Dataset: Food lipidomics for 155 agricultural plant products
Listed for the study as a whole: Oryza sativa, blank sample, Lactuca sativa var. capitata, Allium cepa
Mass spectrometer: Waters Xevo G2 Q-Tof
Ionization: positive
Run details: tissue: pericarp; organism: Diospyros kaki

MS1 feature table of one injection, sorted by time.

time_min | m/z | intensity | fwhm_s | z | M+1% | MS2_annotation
5.89 | 811.613 | 2.1e3 | 5 | - | - |
5.89 | 553.435 | 1.2e3 | 8 | 1 | 27 |
5.90 | 758.218 | 2.7e3 | 3 | 1 | 45 |
5.90 | 519.296 | 3.9e3 | 3 | 1 | 35 |
5.90 | 517.294 | 3.6e3 | 4 | - | - |
5.90 | 1007.717 | 2.0e3 | 4 | 1 | 66 |
5.90 | 1008.704 | 1.3e3 | 2 | 1 | 45 |
5.91 | 1002.759 | 7.6e3 | 5 | 1 | 63 |
5.92 | 552.430 | 2.0e3 | 14 | - | - |
5.93 | 666.635 | 3.6e3 | 4 | 1 | 50 |
5.95 | 693.568 | 1.3e3 | 2 | 1 | 49 |
5.95 | 696.646 | 1.1e3 | 3 | - | - |
5.96 | 861.653 | 1.3e3 | 4 | 1 | 83 |
5.96 | 856.697 | 6.6e3 | 4 | - | - |
5.96 | 858.710 | 1.3e3 | 3 | - | - |
5.97 | 811.619 | 4.5e3 | 7 | 1 | 54 |
5.97 | 857.706 | 3.8e3 | 5 | - | - |
5.98 | 1028.768 | 1.1e3 | 3 | - | - |
5.99 | 810.611 | 2.6e3 | 7 | - | - |
5.99 | 837.633 | 1.1e3 | 2 | - | - |
6.00 | 658.583 | 2.3e3 | 4 | - | - |
6.00 | 674.605 | 2.4e3 | 3 | 1 | 43 |
6.00 | 1028.784 | 1.3e3 | 2 | - | - |
6.01 | 657.579 | 6.1e3 | 4 | - | - |
6.02 | 655.565 | 2.0e3 | 4 | - | - |
6.03 | 656.567 | 2.0e3 | 3 | - | - |
6.03 | 836.632 | 1.1e3 | 5 | - | - |
6.04 | 837.632 | 1.3e3 | 3 | - | - |
6.05 | 830.684 | 1.8e3 | 4 | 1 | 56 |
6.06 | 391.283 | 1.5e3 | 6 | - | - |
6.07 | 978.761 | 2.0e3 | 3 | 1 | 29 |
6.08 | 561.485 | 2.7e3 | 3 | 1 | 54 |
6.09 | 391.283 | 1.7e3 | 15 | - | - |
6.11 | 857.708 | 1.3e3 | 4 | 1 | 43 |
6.12 | 561.486 | 1.4e3 | 2 | - | - |
6.13 | 872.572 | 1.5e3 | 5 | - | - |
6.14 | 856.698 | 2.6e3 | 4 | - | - |
6.15 | 871.574 | 2.4e3 | 6 | - | - |
6.15 | 1022.786 | 1.1e3 | 3 | - | - |
6.18 | 832.699 | 1.4e4 | 6 | 1 | 56 | Sitoindoside I, C51H90O7 [M+NH4]+
6.18 | 837.651 | 2.6e3 | 4 | 1 | 61 |
6.18 | 872.590 | 1.1e3 | 4 | - | - |
6.19 | 680.655 | 1.2e3 | 5 | - | - |
6.20 | 569.435 | 1.7e3 | 6 | - | - |
6.21 | 391.288 | 1.4e3 | 9 | - | - |
6.21 | 169.137 | 1.1e3 | 5 | - | - |
6.22 | 397.381 | 3.4e3 | 7 | - | - |
6.22 | 768.653 | 1.1e3 | 5 | - | - |
6.23 | 863.668 | 2.5e3 | 7 | 1 | 71 |
6.24 | 1006.783 | 2.6e3 | 5 | 1 | 70 |
6.25 | 858.714 | 3.0e4 | 5 | 1 | 60 | C53H96NO7+
6.25 | 692.612 | 1.2e3 | 4 | - | - |
6.25 | 398.385 | 1.1e3 | 5 | - | - |
6.26 | 408.455 | 2.4e3 | 6 | - | - |
6.26 | 1007.811 | 1.7e3 | 6 | - | - |
6.29 | 409.441 | 7.8e3 | 6 | 1 | 33 |
6.31 | 426.465 | 1.6e3 | 2 | - | - |
6.32 | 554.443 | 2.2e3 | 7 | - | - |
6.34 | 1032.805 | 1.6e3 | 3 | - | - |
6.36 | 1033.808 | 1.2e3 | 4 | - | - |
6.36 | 632.593 | 1.6e3 | 4 | - | - |
6.40 | 170.129 | 1.3e3 | 4 | - | - |
6.41 | 1024.800 | 1.2e3 | 4 | - | - |
6.41 | 832.240 | 2.1e3 | 4 | - | - |
6.41 | 553.438 | 5.6e3 | 17 | - | - |
6.41 | 833.234 | 1.9e3 | 4 | 1 | 58 |
6.43 | 594.448 | 1.3e3 | 4 | - | - |
6.44 | 554.444 | 2.2e3 | 4 | - | - |
6.45 | 795.626 | 3.3e3 | 7 | - | - |
6.45 | 552.431 | 3.3e3 | 14 | - | - |
6.45 | 797.625 | 1.1e3 | 2 | - | - |
6.46 | 169.135 | 1.1e3 | 7 | - | - |
6.47 | 1006.789 | 7.7e3 | 4 | 1 | 60 |
6.47 | 1011.744 | 2.3e3 | 4 | - | - |
6.47 | 796.628 | 1.9e3 | 10 | 1 | 38 |
6.48 | 391.278 | 1.2e3 | 2 | 1 | 35 |
6.49 | 821.635 | 1.1e3 | 3 | - | - |
6.51 | 822.648 | 1.1e3 | 3 | - | - |
6.53 | 554.444 | 1.3e3 | 2 | - | - |
6.55 | 749.622 | 1.8e3 | 5 | 1 | 62 |
6.55 | 796.637 | 1.6e3 | 2 | - | - |
6.55 | 772.265 | 1.2e3 | 1 | - | - |
6.57 | 553.429 | 1.6e3 | 3 | - | - |
6.59 | 794.606 | 1.2e3 | 4 | - | - |
6.60 | 782.644 | 3.3e3 | 5 | 1 | 53 |
6.60 | 391.285 | 1.6e3 | 8 | - | - |
6.60 | 553.438 | 1.3e3 | 2 | - | - |
6.65 | 170.129 | 1.2e3 | 5 | - | - |
6.65 | 391.281 | 1.2e3 | 2 | - | - |
6.69 | 391.286 | 1.4e3 | 3 | - | - |
6.73 | 794.617 | 3.9e3 | 7 | - | - |
6.75 | 795.622 | 4.6e3 | 9 | 1 | 47 |
6.76 | 391.282 | 1.4e3 | 10 | - | - |
6.77 | 821.644 | 1.1e3 | 1 | - | - |
6.78 | 820.630 | 1.3e3 | 3 | - | - |
6.83 | 436.487 | 1.7e3 | 7 | - | - |
6.83 | 437.471 | 6.0e3 | 6 | 1 | 39 |
6.86 | 660.631 | 2.6e3 | 5 | - | - |
6.87 | 906.259 | 1.7e3 | 2 | 1 | 87 |
6.87 | 660.623 | 2.1e3 | 4 | 1 | 57 |
6.88 | 908.251 | 1.1e3 | 4 | - | - |
6.89 | 147.930 | 1.2e3 | 7 | - | - |
6.89 | 170.128 | 1.1e3 | 7 | - | - |
6.92 | 728.685 | 1.5e3 | 2 | - | - |
6.94 | 686.642 | 6.1e3 | 5 | 1 | 54 |
6.94 | 149.024 | 1.2e3 | 1 | - | - |
6.97 | 409.380 | 1.3e3 | 2 | 1 | 28 |
6.98 | 409.386 | 1.2e3 | 2 | 1 | 31 |
7.09 | 149.024 | 1.2e3 | 2 | - | - |
7.10 | 761.623 | 1.4e3 | 4 | - | - |
7.11 | 750.606 | 1.5e3 | 3 | 1 | 19 |
7.12 | 796.631 | 3.0e3 | 3 | 1 | 55 |
7.13 | 391.284 | 1.4e3 | 26 | - | - |
7.14 | 859.535 | 6.1e3 | 5 | 1 | 52 |
7.14 | 768.662 | 1.1e4 | 4 | 1 | 54 |
7.14 | 750.626 | 3.5e3 | 4 | - | - |
7.15 | 857.535 | 5.5e3 | 4 | 1 | 59 |
7.15 | 751.633 | 3.1e3 | 5 | 1 | 33 |
7.15 | 780.629 | 1.9e3 | 5 | - | - |
7.17 | 890.721 | 1.1e4 | 4 | 1 | 60 |
7.18 | 932.761 | 1.9e3 | 5 | 1 | 63 |
7.18 | 933.761 | 1.4e3 | 4 | - | - |
7.20 | 931.749 | 2.0e3 | 4 | - | - |
7.20 | 822.656 | 1.1e3 | 7 | - | - |
7.20 | 892.722 | 2.5e3 | 4 | - | - |
7.20 | 805.641 | 1.6e3 | 2 | - | - |
7.21 | 796.628 | 1.7e3 | 3 | - | - |
7.21 | 892.735 | 1.4e3 | 1 | - | - |
7.23 | 780.631 | 1.8e3 | 8 | - | - |
7.26 | 882.738 | 1.9e3 | 2 | 1 | 38 |
7.27 | 779.629 | 4.1e3 | 13 | - | - |
7.27 | 882.725 | 2.1e3 | 2 | 1 | 35 |
7.27 | 778.622 | 4.5e3 | 6 | - | - |
7.27 | 840.703 | 2.3e3 | 5 | 1 | 41 |
7.28 | 188.958 | 1.4e3 | 2 | - | - |
7.28 | 651.401 | 4.4e3 | 4 | 1 | 51 |
7.28 | 542.484 | 1.5e3 | 2 | 1 | 53 |
7.29 | 980.271 | 1.7e3 | 5 | 1 | 94 |
7.31 | 540.466 | 1.2e4 | 6 | 1 | 48 |
7.31 | 795.629 | 1.3e3 | 7 | - | - |
7.35 | 866.719 | 8.8e3 | 5 | 1 | 61 |
7.35 | 688.660 | 1.7e3 | 5 | 1 | 49 |
7.37 | 779.627 | 3.1e3 | 14 | - | - |
7.37 | 761.619 | 7.3e3 | 10 | 1 | 60 |
7.37 | 465.503 | 3.0e3 | 6 | - | - |
7.37 | 149.024 | 1.1e3 | 2 | - | - |
7.39 | 787.624 | 2.1e3 | 2 | - | - |
7.39 | 777.614 | 1.8e3 | 6 | - | - |
7.41 | 787.636 | 2.3e3 | 8 | 1 | 62 |
7.41 | 649.382 | 1.3e3 | 4 | - | - |
7.41 | 804.634 | 1.2e3 | 9 | - | - |
7.42 | 543.484 | 1.4e3 | 5 | 1 | 26 |
7.42 | 147.934 | 1.1e3 | 13 | - | - |
7.42 | 149.933 | 1.1e3 | 10 | - | - |
7.43 | 542.482 | 2.5e3 | 3 | - | - |
7.44 | 934.777 | 1.3e3 | 4 | - | - |
7.44 | 816.697 | 1.1e3 | 2 | - | - |
7.45 | 892.732 | 9.5e3 | 4 | 1 | 66 |
7.45 | 933.767 | 1.1e3 | 4 | - | - |
7.50 | 843.716 | 1.4e3 | 3 | 1 | 46 |
7.51 | 391.280 | 1.3e3 | 1 | - | - |
7.52 | 842.718 | 3.4e3 | 6 | 1 | 45 |
7.55 | 170.131 | 1.3e3 | 10 | - | - |
7.57 | 777.615 | 2.4e3 | 10 | 1 | 71 |
7.61 | 668.595 | 1.3e3 | 4 | 1 | 44 |
7.65 | 654.614 | 1.4e3 | 8 | 1 | 60 |
7.67 | 536.435 | 2.3e4 | 15 | 1 | 49 |
7.67 | 910.777 | 4.6e3 | 6 | 1 | 36 |
7.67 | 538.449 | 2.1e3 | 14 | - | - |
7.67 | 911.771 | 1.7e3 | 8 | - | - |
7.68 | 868.735 | 3.6e4 | 5 | 1 | 58 | TG 52:6, C55H94O6 [M+NH4]+
7.68 | 909.761 | 4.0e3 | 6 | - | - |
7.68 | 535.427 | 1.9e3 | 11 | - | - |
7.68 | 873.692 | 1.1e3 | 6 | 1 | 54 |
7.72 | 894.750 | 3.9e4 | 5 | 1 | 64 | TG 54:7, C57H96O6 [M+NH4]+
7.72 | 936.790 | 5.2e3 | 6 | - | - |
7.72 | 935.776 | 3.6e3 | 6 | - | - |
7.72 | 937.812 | 1.1e3 | 8 | - | - |
7.79 | 994.860 | 1.5e3 | 7 | 1 | 82 |
7.80 | 880.713 | 2.7e4 | 6 | 1 | 65 |
7.80 | 922.751 | 5.2e3 | 4 | 1 | 43 |
7.80 | 921.741 | 5.0e3 | 6 | - | - |
7.80 | 863.689 | 3.1e3 | 6 | 1 | 65 |
7.80 | 971.591 | 3.0e3 | 6 | 1 | 54 |
7.80 | 818.729 | 2.2e3 | 5 | 1 | 40 |
7.80 | 969.589 | 2.2e3 | 4 | 1 | 57 |
7.80 | 197.082 | 2.1e3 | 8 | 1 | 14 |
7.80 | 908.756 | 1.8e3 | 8 | - | - |
7.82 | 644.599 | 4.6e3 | 6 | - | - |
7.84 | 844.736 | 2.0e4 | 6 | 1 | 56 | C53H98NO6+
7.84 | 886.778 | 3.4e3 | 7 | 1 | 30 |
7.86 | 766.647 | 4.1e4 | 6 | 1 | 60 |
7.86 | 857.520 | 6.4e3 | 7 | 1 | 57 |
7.86 | 855.517 | 5.8e3 | 6 | 1 | 54 |
7.86 | 645.594 | 1.9e3 | 5 | - | - |
7.86 | 749.623 | 1.3e3 | 6 | - | - |
7.88 | 882.751 | 1.2e3 | 4 | - | - |
7.90 | 870.751 | 2.2e4 | 7 | 1 | 57 | TG 52:5, C55H96O6 [M+NH4]+
7.90 | 670.612 | 2.9e3 | 4 | 1 | 52 |
7.92 | 911.781 | 3.0e3 | 8 | - | - |
7.92 | 744.685 | 1.2e3 | 5 | - | - |
7.93 | 875.698 | 1.3e3 | 5 | 1 | 50 |
7.94 | 872.760 | 3.5e3 | 5 | - | - |
7.94 | 912.790 | 3.4e3 | 8 | 1 | 45 |
7.98 | 794.721 | 1.7e3 | 8 | - | - |
7.99 | 896.768 | 1.4e4 | 5 | 1 | 69 | TG 54:6, C57H98O6 [M+NH4]+
7.99 | 937.795 | 2.4e3 | 5 | - | - |
7.99 | 938.806 | 2.4e3 | 6 | 1 | 52 |
8.02 | 822.746 | 1.1e3 | 4 | - | - |
8.02 | 937.819 | 1.4e3 | 2 | - | - |
8.02 | 805.654 | 1.1e3 | 3 | - | - |
8.03 | 820.733 | 4.1e3 | 5 | - | - |
8.03 | 795.622 | 1.9e3 | 6 | 1 | 60 |
8.03 | 147.931 | 1.1e3 | 5 | - | - |
8.03 | 165.127 | 1.2e3 | 4 | - | - |
8.04 | 858.745 | 1.3e3 | 5 | - | - |
8.04 | 781.640 | 1.3e3 | 5 | - | - |
8.07 | 658.610 | 1.4e4 | 6 | 1 | 48 | C43H80NO3+
8.07 | 699.637 | 3.9e3 | 5 | - | - |
8.08 | 641.585 | 4.3e3 | 4 | 1 | 35 |
8.08 | 700.644 | 3.9e3 | 4 | - | - |
8.12 | 684.625 | 2.4e4 | 5 | 1 | 54 |
8.12 | 726.663 | 5.7e3 | 5 | 1 | 38 |
8.12 | 667.600 | 3.7e3 | 7 | - | - |
8.12 | 712.657 | 1.8e3 | 5 | 1 | 57 |
8.12 | 668.594 | 1.3e3 | 4 | 1 | 23 |
8.12 | 782.722 | 1.3e3 | 9 | - | - |
8.12 | 725.652 | 6.1e3 | 5 | - | - |
8.13 | 795.612 | 1.5e3 | 3 | - | - |
8.18 | 808.743 | 1.3e3 | 7 | 1 | 73 |
8.19 | 888.793 | 1.8e3 | 4 | - | - |
8.19 | 683.656 | 1.2e3 | 5 | - | - |
8.20 | 846.753 | 8.9e3 | 5 | 1 | 57 |
8.20 | 847.755 | 5.2e3 | 6 | 1 | 29 |
8.20 | 708.664 | 2.0e3 | 7 | 1 | 53 |
8.20 | 887.789 | 1.5e3 | 4 | - | - |
8.20 | 966.823 | 1.3e3 | 3 | 1 | 63 |
8.22 | 913.802 | 2.1e3 | 8 | - | - |
8.24 | 872.771 | 2.3e4 | 7 | 1 | 59 | C55H102NO6+
8.24 | 780.635 | 6.8e3 | 14 | 1 | 27 |
8.24 | 875.788 | 1.3e3 | 7 | 1 | 34 |
8.25 | 914.807 | 2.9e3 | 7 | - | - |
8.25 | 775.609 | 1.5e3 | 9 | 1 | 54 |
8.25 | 877.729 | 1.4e3 | 5 | 1 | 56 |
8.27 | 1003.816 | 2.3e3 | 8 | 1 | 68 |
8.29 | 898.787 | 1.8e4 | 6 | 1 | 56 | TG 54:5, C57H100O6 [M+NH4]+
8.29 | 779.633 | 1.2e4 | 14 | - | - |
8.29 | 939.814 | 1.8e3 | 6 | - | - |
8.29 | 1021.825 | 1.7e3 | 10 | 1 | 97 |
8.32 | 805.649 | 3.5e3 | 13 | 1 | 60 |
8.32 | 796.740 | 2.0e3 | 7 | 1 | 42 |
8.32 | 781.648 | 1.6e3 | 5 | - | - |
8.32 | 1047.829 | 1.4e3 | 5 | - | - |
8.32 | 1029.836 | 1.3e3 | 7 | - | - |
8.37 | 824.763 | 1.1e3 | 4 | 1 | 26 |
8.39 | 864.801 | 1.1e3 | 2 | - | - |
8.40 | 822.754 | 4.4e3 | 6 | 1 | 60 |
8.41 | 806.653 | 1.4e3 | 4 | - | - |
8.43 | 848.770 | 8.2e3 | 6 | 1 | 58 |
8.43 | 1204.355 | 1.2e3 | 1 | 1 | 50 |
8.43 | 889.801 | 1.2e3 | 2 | - | - |
8.43 | 890.808 | 1.3e3 | 6 | 1 | 56 |
8.43 | 889.789 | 1.3e3 | 7 | - | - |
8.46 | 810.749 | 1.4e3 | 3 | - | - |
8.47 | 1005.820 | 1.2e3 | 8 | 1 | 41 |
8.47 | 1023.844 | 1.1e3 | 4 | - | - |
8.48 | 1020.816 | 2.4e3 | 7 | - | - |
8.49 | 1021.822 | 5.1e3 | 7 | - | - |
8.49 | 1003.813 | 3.9e3 | 7 | 1 | 76 |
8.49 | 778.624 | 3.6e3 | 35 | - | - |
8.49 | 775.597 | 2.8e3 | 5 | 1 | 59 |
8.49 | 147.931 | 1.4e3 | 2 | - | - |
8.49 | 1048.823 | 1.2e3 | 5 | 1 | 33 |
8.50 | 1022.825 | 3.7e3 | 6 | 1 | 38 |
8.51 | 1029.824 | 1.9e3 | 3 | 1 | 64 |
8.51 | 876.805 | 1.2e3 | 4 | - | - |
8.51 | 781.643 | 1.3e3 | 5 | - | - |
8.52 | 1047.838 | 2.3e3 | 5 | 1 | 62 |
8.52 | 805.644 | 1.7e3 | 4 | - | - |
8.52 | 169.133 | 1.1e3 | 2 | - | - |
8.53 | 874.784 | 7.6e3 | 8 | 1 | 58 |
8.53 | 810.757 | 1.8e3 | 8 | - | - |
8.53 | 806.651 | 1.5e3 | 7 | 1 | 64 |
8.53 | 915.808 | 1.3e3 | 8 | 1 | 80 |
8.57 | 728.688 | 1.1e3 | 3 | - | - |
8.57 | 805.639 | 1.1e3 | 2 | - | - |
8.58 | 686.645 | 5.8e3 | 5 | - | - |
8.58 | 727.671 | 1.2e3 | 5 | - | - |
8.59 | 900.801 | 4.0e3 | 5 | 1 | 62 |
8.59 | 687.647 | 3.7e3 | 4 | - | - |
8.60 | 836.760 | 1.8e3 | 2 | - | - |
8.62 | 993.785 | 1.9e3 | 7 | - | - |
8.62 | 391.285 | 1.2e3 | 8 | - | - |
8.63 | 901.797 | 1.8e3 | 2 | - | - |
8.63 | 409.381 | 1.6e3 | 12 | - | - |
8.63 | 1035.892 | 1.4e3 | 6 | - | - |
8.63 | 994.857 | 6.6e3 | 6 | 1 | 67 |
8.63 | 959.828 | 1.3e3 | 3 | - | - |
8.63 | 1061.908 | 1.1e3 | 2 | - | - |
8.64 | 1036.889 | 1.7e3 | 5 | - | - |
8.64 | 1031.817 | 1.3e3 | 2 | 1 | 69 |
8.64 | 1062.923 | 2.0e3 | 2 | - | - |
8.64 | 985.849 | 1.1e3 | 3 | 1 | 63 |
8.65 | 994.778 | 1.4e3 | 3 | - | - |
8.65 | 959.816 | 1.1e3 | 2 | 1 | 71 |
8.65 | 1020.870 | 6.8e3 | 6 | - | - |
8.66 | 1061.895 | 1.6e3 | 3 | 1 | 107 |
8.66 | 1035.878 | 1.5e3 | 6 | - | - |
8.66 | 691.619 | 1.7e3 | 6 | - | - |
8.66 | 985.832 | 1.2e3 | 5 | - | - |
8.67 | 1021.875 | 5.4e3 | 5 | 1 | 45 |
8.68 | 690.618 | 3.0e3 | 6 | - | - |
8.68 | 778.618 | 1.2e3 | 2 | - | - |
8.68 | 994.812 | 1.8e3 | 2 | - | - |
8.69 | 901.799 | 1.2e3 | 2 | - | - |
8.69 | 901.814 | 1.6e3 | 4 | - | - |
8.71 | 1031.842 | 1.2e3 | 6 | - | - |
8.71 | 691.638 | 1.1e3 | 3 | - | - |
8.72 | 391.284 | 1.2e3 | 5 | - | - |
8.75 | 824.763 | 2.1e3 | 5 | 1 | 61 |
8.76 | 761.622 | 1.8e3 | 7 | - | - |
8.77 | 762.621 | 1.2e3 | 4 | 1 | 20 |
8.78 | 824.773 | 1.9e3 | 5 | 1 | 74 |
8.80 | 1020.836 | 1.3e3 | 2 | - | - |
8.81 | 807.663 | 1.5e3 | 6 | - | - |
8.81 | 1003.816 | 1.2e3 | 6 | - | - |
8.82 | 1020.806 | 2.2e3 | 4 | - | - |
8.84 | 147.932 | 1.1e3 | 9 | - | - |
8.84 | 850.786 | 3.4e3 | 6 | - | - |
8.84 | 1023.830 | 1.5e3 | 8 | - | - |
8.85 | 1047.837 | 3.0e3 | 5 | - | - |
8.87 | 918.841 | 1.3e3 | 6 | - | - |
8.88 | 877.800 | 4.0e3 | 3 | - | - |
8.88 | 876.802 | 6.2e3 | 6 | 1 | 55 |
8.88 | 704.635 | 2.8e3 | 6 | - | - |
8.89 | 790.745 | 2.4e3 | 5 | 1 | 78 |
8.89 | 409.382 | 2.3e3 | 6 | 1 | 39 |
8.89 | 1031.846 | 1.3e3 | 8 | 1 | 97 |
8.90 | 705.635 | 1.5e3 | 6 | - | - |
8.92 | 1020.806 | 1.4e3 | 3 | - | - |
8.93 | 902.818 | 3.1e3 | 9 | 1 | 67 |
8.93 | 1033.824 | 2.5e3 | 6 | 1 | 68 |
8.93 | 391.288 | 1.2e3 | 6 | - | - |
8.96 | 733.653 | 1.4e3 | 7 | - | - |
8.96 | 391.281 | 1.2e3 | 6 | - | - |
8.98 | 692.633 | 3.9e4 | 7 | 1 | 55 | C47H82NO2+
8.98 | 397.382 | 2.6e4 | 7 | 1 | 31 |
9.00 | 1020.818 | 2.2e3 | 12 | - | - |
9.00 | 1368.253 | 2.2e3 | 6 | - | - |
9.00 | 1367.231 | 2.0e3 | 6 | - | - |
9.00 | 545.509 | 1.8e3 | 10 | 1 | 52 |
9.02 | 1021.822 | 2.2e4 | 11 | 1 | 75 |
9.02 | 1003.806 | 2.1e3 | 7 | - | - |
9.04 | 1003.812 | 2.0e3 | 12 | - | - |
9.06 | 1047.838 | 9.2e3 | 10 | 1 | 81 |
9.06 | 734.599 | 1.8e3 | 9 | - | - |
9.06 | 1024.852 | 1.8e3 | 7 | - | - |
9.06 | 1046.835 | 1.4e3 | 8 | - | - |
9.11 | 735.601 | 1.5e3 | 4 | - | - |
9.11 | 391.288 | 1.4e3 | 9 | - | - |
9.12 | 1073.845 | 1.2e3 | 8 | 1 | 103 |
9.13 | 1023.884 | 2.3e3 | 2 | - | - |
9.15 | 870.786 | 1.3e3 | 5 | 1 | 51 |
9.16 | 761.622 | 2.3e3 | 19 | - | - |
9.16 | 828.779 | 1.4e3 | 4 | - | - |
9.17 | 409.382 | 4.7e3 | 7 | 1 | 26 |
9.17 | 1020.886 | 1.4e3 | 3 | - | - |
9.17 | 829.783 | 1.2e3 | 4 | 1 | 31 |
9.17 | 1021.910 | 1.1e3 | 2 | - | - |
9.18 | 978.864 | 1.1e4 | 6 | 1 | 71 |
9.19 | 854.796 | 2.5e3 | 6 | - | - |
9.20 | 980.872 | 3.2e3 | 6 | - | - |
9.21 | 1006.894 | 1.2e3 | 4 | - | - |
9.21 | 1020.900 | 2.4e3 | 5 | - | - |
9.22 | 1022.831 | 3.4e3 | 7 | - | - |
9.22 | 855.800 | 1.6e3 | 6 | - | - |
9.22 | 1004.878 | 3.1e3 | 3 | 1 | 72 |
9.22 | 1019.903 | 1.6e3 | 2 | - | - |
9.23 | 1034.880 | 1.3e3 | 3 | - | - |
9.24 | 788.646 | 3.0e3 | 9 | - | - |
9.24 | 993.847 | 3.2e3 | 10 | 1 | 51 |
9.25 | 1004.850 | 2.0e3 | 3 | - | - |
9.27 | 1019.874 | 1.1e3 | 3 | 1 | 98 |
9.28 | 706.650 | 1.1e3 | 5 | - | - |
9.29 | 992.842 | 4.2e3 | 10 | - | - |
9.29 | 1021.834 | 2.4e3 | 2 | - | - |
9.29 | 707.659 | 1.4e3 | 1 | - | - |
9.31 | 169.133 | 1.2e3 | 22 | - | - |
9.34 | 1018.858 | 1.1e3 | 9 | - | - |
9.36 | 992.851 | 2.7e3 | 2 | - | - |
9.37 | 904.838 | 1.2e3 | 6 | - | - |
9.38 | 1021.817 | 2.0e3 | 6 | 1 | 51 |
9.38 | 818.774 | 1.3e3 | 2 | - | - |
9.38 | 736.678 | 1.3e3 | 2 | - | - |
9.39 | 1022.834 | 1.4e3 | 4 | 1 | 24 |
9.39 | 1371.267 | 1.2e3 | 5 | - | - |
9.39 | 397.382 | 1.0e4 | 8 | - | - |
9.41 | 694.648 | 1.1e4 | 8 | 1 | 57 | C47H84NO2+
9.41 | 775.628 | 1.3e3 | 4 | - | - |
9.41 | 736.683 | 1.3e3 | 3 | - | - |
